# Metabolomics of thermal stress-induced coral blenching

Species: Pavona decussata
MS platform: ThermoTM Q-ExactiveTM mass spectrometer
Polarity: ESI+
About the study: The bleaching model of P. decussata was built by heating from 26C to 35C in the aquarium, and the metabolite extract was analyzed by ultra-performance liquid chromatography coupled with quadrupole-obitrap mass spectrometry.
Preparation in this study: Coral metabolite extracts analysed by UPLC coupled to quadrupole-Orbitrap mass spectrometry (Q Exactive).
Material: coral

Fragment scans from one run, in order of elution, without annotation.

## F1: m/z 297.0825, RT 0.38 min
[54.072,15]
[58.193,20]
[59.788,17]
[60.654,20]
[66.196,24]
[66.199,100]
[97.629,24]
[115.369,23]
[217.594,17]
[281.050,42]
[283.030,57]

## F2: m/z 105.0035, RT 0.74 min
[55.042,6]
[68.037,5]
[68.983,19]
[86.993,38]
[105.004,100]

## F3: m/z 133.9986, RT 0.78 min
[68.983,36]
[69.983,7]
[70.980,3]
[84.960,4]
[86.993,64]
[87.994,12]
[88.991,7]
[91.024,7]
[101.009,6]
[105.004,100]
[106.004,22]
[107.001,11]
[119.019,50]
[120.020,11]
[121.016,5]
[123.014,20]
[124.015,4]

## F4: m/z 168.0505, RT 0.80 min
[84.081,7]
[86.993,3]
[105.004,8]
[117.040,24]
[127.024,4]
[128.019,12]
[135.050,23]
[145.035,100]
[146.038,6]
[159.050,4]
[163.045,43]
[164.047,4]

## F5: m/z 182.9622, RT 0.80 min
[84.081,5]
[105.004,4]
[105.034,4]
[116.988,3]
[134.999,50]
[136.000,7]
[144.983,6]
[153.010,45]
[154.010,6]
[154.967,5]
[162.994,100]
[163.995,15]
[172.978,22]
[173.979,4]
[182.963,4]

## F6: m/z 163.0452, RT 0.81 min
[55.935,4]
[70.066,3]
[84.081,3]
[84.960,100]
[90.948,4]
[102.971,22]
[105.004,7]
[105.935,7]
[107.001,13]
[117.040,5]
[120.981,11]
[121.016,9]
[121.035,3]
[123.946,11]
[125.011,5]
[130.017,3]
[131.019,6]
[134.996,4]
[135.050,6]
[139.027,5]
[145.035,41]
[146.036,4]
[149.011,8]
[149.029,8]
[153.006,3]
[163.045,19]

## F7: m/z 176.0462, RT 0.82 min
[84.960,6]
[86.993,16]
[105.004,100]
[106.004,17]
[107.001,9]
[119.019,5]
[123.014,35]
[124.015,6]
[125.011,4]
[130.017,3]
[145.035,5]
[147.014,48]
[147.050,4]
[148.015,13]
[149.011,6]
[161.029,4]
[165.024,61]
[166.026,18]
[167.022,7]
[176.047,14]

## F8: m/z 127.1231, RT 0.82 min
[68.983,40]
[82.014,25]
[84.081,9]
[86.993,67]
[99.029,5]
[100.025,92]
[105.004,100]
[110.009,13]
[117.040,72]
[118.035,36]
[123.014,17]

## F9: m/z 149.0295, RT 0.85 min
[70.980,6]
[84.960,94]
[85.084,4]
[86.993,3]
[87.994,8]
[88.991,22]
[102.970,27]
[103.024,4]
[105.003,14]
[106.004,40]
[107.001,100]
[120.020,13]
[120.981,15]
[121.016,34]
[121.035,7]
[123.014,5]
[124.015,15]
[125.011,35]
[130.017,6]
[131.019,9]
[133.999,7]
[134.995,19]
[138.030,7]
[139.027,15]
[149.030,11]

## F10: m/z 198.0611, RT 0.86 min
[84.960,100]
[86.993,5]
[102.971,28]
[105.004,16]
[120.981,12]
[123.014,6]
[147.014,15]
[150.977,3]
[165.024,18]
[175.045,20]
[178.971,5]
[185.066,7]
[188.956,8]
[190.989,5]
[193.056,8]

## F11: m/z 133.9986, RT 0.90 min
[68.983,28]
[69.983,6]
[70.980,3]
[84.960,4]
[86.993,60]
[87.994,13]
[88.991,6]
[91.024,5]
[101.009,5]
[105.004,100]
[106.004,23]
[107.001,11]
[119.019,47]
[120.020,12]
[121.016,5]
[123.014,19]
[124.015,5]

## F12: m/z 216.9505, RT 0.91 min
[84.081,18]
[84.960,100]
[102.971,21]
[105.003,4]
[120.981,10]
[129.102,5]
[135.999,4]
[147.113,4]
[154.010,3]
[163.995,7]
[164.991,6]
[165.024,3]
[174.976,3]
[184.961,5]
[188.956,9]
[190.989,8]
[191.990,41]
[192.986,51]
[198.940,8]
[201.974,10]
[202.971,23]
[206.967,21]
[216.951,61]

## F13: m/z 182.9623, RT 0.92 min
[84.081,5]
[105.003,5]
[105.034,6]
[113.963,5]
[116.988,4]
[131.974,4]
[134.999,49]
[136.000,6]
[144.983,4]
[153.009,48]
[154.010,7]
[154.968,4]
[162.994,100]
[163.994,15]
[172.978,20]
[182.964,4]

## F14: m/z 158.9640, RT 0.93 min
[90.977,100]
[105.003,8]
[106.004,4]
[107.001,7]
[117.040,21]
[135.050,20]
[145.035,61]
[146.036,4]
[149.066,4]

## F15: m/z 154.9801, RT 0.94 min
[86.993,3]
[100.025,14]
[105.004,11]
[110.071,100]
[118.035,8]
[123.014,4]
[128.019,35]
[146.030,11]

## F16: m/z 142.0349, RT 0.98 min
[68.983,6]
[82.014,6]
[84.960,3]
[86.993,16]
[100.025,51]
[105.003,49]
[110.009,8]
[113.964,4]
[118.035,29]
[119.019,12]
[123.014,14]
[128.019,100]
[129.020,7]
[137.029,5]

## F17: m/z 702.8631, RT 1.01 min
[90.977,15]
[158.964,23]
[226.951,100]
[294.939,7]
[362.926,24]
[430.914,9]

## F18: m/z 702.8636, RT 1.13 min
[90.977,14]
[158.964,22]
[226.952,100]
[294.939,7]
[362.926,28]
[430.914,10]

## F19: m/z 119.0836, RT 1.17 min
[58.066,89]
[59.074,100]
[60.077,7]

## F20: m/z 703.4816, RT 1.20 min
[118.086,25]
[235.165,100]
[236.169,4]
[352.244,17]

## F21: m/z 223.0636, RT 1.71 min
[55.053,7]
[58.066,7]
[64.966,7]
[86.097,9]
[119.050,7]
[122.027,33]
[149.023,100]
[165.055,20]
[176.153,7]
[177.055,33]
[195.975,9]
[218.934,7]
[223.064,59]

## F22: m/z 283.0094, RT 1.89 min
[55.927,3]
[60.918,4]
[64.968,51]
[152.057,19]
[184.907,4]
[203.052,100]

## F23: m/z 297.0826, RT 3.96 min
[84.045,57]
[87.002,29]
[112.153,38]
[130.049,40]
[132.134,31]
[281.051,66]
[283.030,100]

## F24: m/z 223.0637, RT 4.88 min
[79.085,10]
[121.065,18]
[147.982,10]
[149.023,100]
[165.055,19]
[177.055,34]
[223.064,67]

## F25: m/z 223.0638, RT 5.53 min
[59.931,8]
[75.093,7]
[86.097,9]
[123.118,8]
[149.024,100]
[165.054,19]
[172.174,7]
[177.055,36]
[178.123,10]
[207.030,9]
[223.064,70]

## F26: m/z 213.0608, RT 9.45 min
[55.935,9]
[68.983,3]
[81.070,4]
[86.993,13]
[105.004,100]
[106.004,9]
[123.014,29]
[124.015,4]
[165.972,5]
[183.981,6]
[213.061,9]

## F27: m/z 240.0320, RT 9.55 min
[51.940,7]
[55.935,7]
[81.070,11]
[191.986,9]
[199.005,100]
[216.020,5]
[217.016,75]
[229.255,5]
[235.026,11]

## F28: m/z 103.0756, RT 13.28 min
[51.759,6]
[62.756,6]
[65.006,100]
[73.700,6]
[84.134,6]
[94.381,6]
[97.629,20]

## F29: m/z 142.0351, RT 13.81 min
[55.935,5]
[56.943,23]
[72.938,52]
[84.960,7]
[90.948,35]
[100.025,5]
[105.004,4]
[108.958,11]
[113.964,100]
[118.035,3]
[128.019,9]
[131.974,72]

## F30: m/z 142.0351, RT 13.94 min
[55.935,4]
[56.943,20]
[72.938,52]
[84.960,5]
[90.948,35]
[100.025,5]
[105.003,5]
[108.959,10]
[113.019,3]
[113.964,100]
[128.019,10]
[131.974,73]
[136.953,3]

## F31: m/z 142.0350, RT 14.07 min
[55.935,4]
[56.943,21]
[72.938,53]
[84.960,7]
[90.948,33]
[100.025,4]
[105.003,4]
[108.958,10]
[113.964,100]
[118.035,3]
[128.019,10]
[131.974,71]
[136.953,3]

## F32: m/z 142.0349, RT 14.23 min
[55.935,5]
[56.943,23]
[72.938,56]
[84.960,7]
[90.948,35]
[100.025,5]
[105.003,4]
[108.958,12]
[113.964,100]
[128.019,9]
[131.974,75]
[136.953,3]

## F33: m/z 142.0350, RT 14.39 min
[55.935,5]
[56.943,22]
[72.938,56]
[84.960,6]
[90.948,36]
[100.025,6]
[105.003,5]
[108.959,11]
[113.019,3]
[113.964,100]
[128.019,10]
[131.974,75]
[136.953,4]

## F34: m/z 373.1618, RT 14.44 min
[70.066,2]
[73.047,3]
[91.058,15]
[286.011,3]
[287.008,4]
[345.165,2]
[355.152,3]
[357.070,4]
[373.162,100]

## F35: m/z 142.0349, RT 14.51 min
[55.935,4]
[56.943,22]
[72.938,54]
[84.960,7]
[90.948,34]
[100.025,5]
[105.003,5]
[108.958,10]
[113.019,4]
[113.964,100]
[118.035,4]
[128.019,12]
[131.974,73]
[136.953,3]

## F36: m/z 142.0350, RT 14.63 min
[55.935,5]
[56.943,21]
[72.938,55]
[84.960,5]
[90.948,34]
[100.025,6]
[105.003,4]
[108.958,11]
[113.019,3]
[113.964,100]
[128.019,12]
[131.974,74]
[136.953,3]

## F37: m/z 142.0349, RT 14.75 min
[55.935,4]
[56.943,22]
[72.938,55]
[84.960,8]
[90.948,35]
[100.025,6]
[105.004,5]
[108.959,12]
[113.019,4]
[113.964,100]
[118.035,3]
[128.019,13]
[131.974,76]
[136.953,3]

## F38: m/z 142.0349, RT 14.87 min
[55.935,4]
[56.943,22]
[72.938,54]
[84.960,6]
[90.948,34]
[100.025,5]
[105.003,5]
[108.958,11]
[113.019,4]
[113.964,100]
[128.019,11]
[131.974,72]
[136.953,4]

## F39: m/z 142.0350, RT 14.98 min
[55.935,3]
[56.943,24]
[72.938,54]
[84.960,6]
[90.948,34]
[100.025,6]
[105.004,5]
[108.958,11]
[113.019,5]
[113.964,100]
[128.019,10]
[131.974,73]
[136.953,3]

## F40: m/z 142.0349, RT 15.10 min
[55.055,4]
[55.935,5]
[56.943,24]
[72.938,55]
[84.960,5]
[90.948,33]
[97.102,4]
[100.025,5]
[105.003,6]
[108.958,11]
[113.019,4]
[113.964,100]
[128.019,11]
[131.974,69]
[136.953,3]

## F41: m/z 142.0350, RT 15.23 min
[55.935,3]
[56.943,21]
[72.938,50]
[84.960,6]
[90.948,30]
[100.025,6]
[105.004,6]
[108.959,10]
[113.019,5]
[113.964,100]
[118.035,4]
[128.019,11]
[131.974,71]
[136.953,4]

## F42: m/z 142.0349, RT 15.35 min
[55.935,4]
[56.943,20]
[72.938,51]
[84.960,6]
[90.948,33]
[100.025,6]
[105.004,6]
[108.959,10]
[113.019,4]
[113.964,100]
[118.035,4]
[128.019,11]
[131.974,73]
[136.953,3]

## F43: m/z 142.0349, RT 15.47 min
[55.935,4]
[56.943,21]
[72.938,53]
[84.960,6]
[90.948,36]
[100.025,6]
[105.004,5]
[108.959,11]
[113.019,4]
[113.964,100]
[128.019,11]
[131.974,75]
[136.953,3]

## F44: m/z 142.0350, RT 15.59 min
[55.935,4]
[56.943,21]
[72.938,54]
[84.960,7]
[90.948,33]
[100.025,6]
[105.004,6]
[108.959,10]
[113.019,4]
[113.964,100]
[118.035,4]
[128.019,12]
[131.974,71]

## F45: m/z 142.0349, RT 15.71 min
[55.935,4]
[56.943,23]
[72.938,50]
[84.960,8]
[90.948,33]
[100.025,5]
[105.003,5]
[108.958,10]
[113.019,4]
[113.964,100]
[118.035,3]
[128.019,11]
[131.974,72]
[136.953,3]

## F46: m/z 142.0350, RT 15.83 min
[55.935,4]
[56.943,20]
[72.938,56]
[84.960,8]
[90.948,34]
[100.025,7]
[105.004,5]
[108.958,12]
[113.019,4]
[113.964,100]
[118.035,4]
[128.019,11]
[131.974,75]
[136.953,3]

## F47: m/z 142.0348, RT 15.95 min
[55.935,4]
[56.943,23]
[72.938,54]
[84.960,6]
[90.948,34]
[100.025,6]
[105.003,6]
[108.958,11]
[113.019,5]
[113.964,100]
[118.035,4]
[128.019,13]
[131.974,74]
[136.953,3]

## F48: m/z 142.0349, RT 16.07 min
[55.935,4]
[56.943,22]
[72.938,50]
[84.960,7]
[90.948,35]
[100.025,6]
[105.004,6]
[108.959,11]
[113.019,4]
[113.964,100]
[118.035,3]
[128.019,13]
[131.974,72]
[136.953,4]

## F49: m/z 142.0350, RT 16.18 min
[55.935,4]
[56.943,22]
[72.938,55]
[84.960,6]
[90.948,34]
[100.025,6]
[105.003,7]
[108.959,11]
[113.019,5]
[113.964,100]
[118.035,3]
[128.019,14]
[131.974,70]
[136.953,4]

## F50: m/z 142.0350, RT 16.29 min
[55.935,4]
[56.943,21]
[72.938,54]
[84.960,6]
[90.948,35]
[100.025,7]
[105.004,7]
[108.959,10]
[113.019,5]
[113.964,100]
[118.035,3]
[128.019,13]
[131.974,76]
[136.953,4]

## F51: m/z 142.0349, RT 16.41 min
[55.935,3]
[56.943,19]
[72.938,52]
[84.960,8]
[90.948,32]
[100.025,7]
[105.003,7]
[108.958,10]
[113.019,5]
[113.964,100]
[118.035,4]
[128.019,12]
[131.974,71]
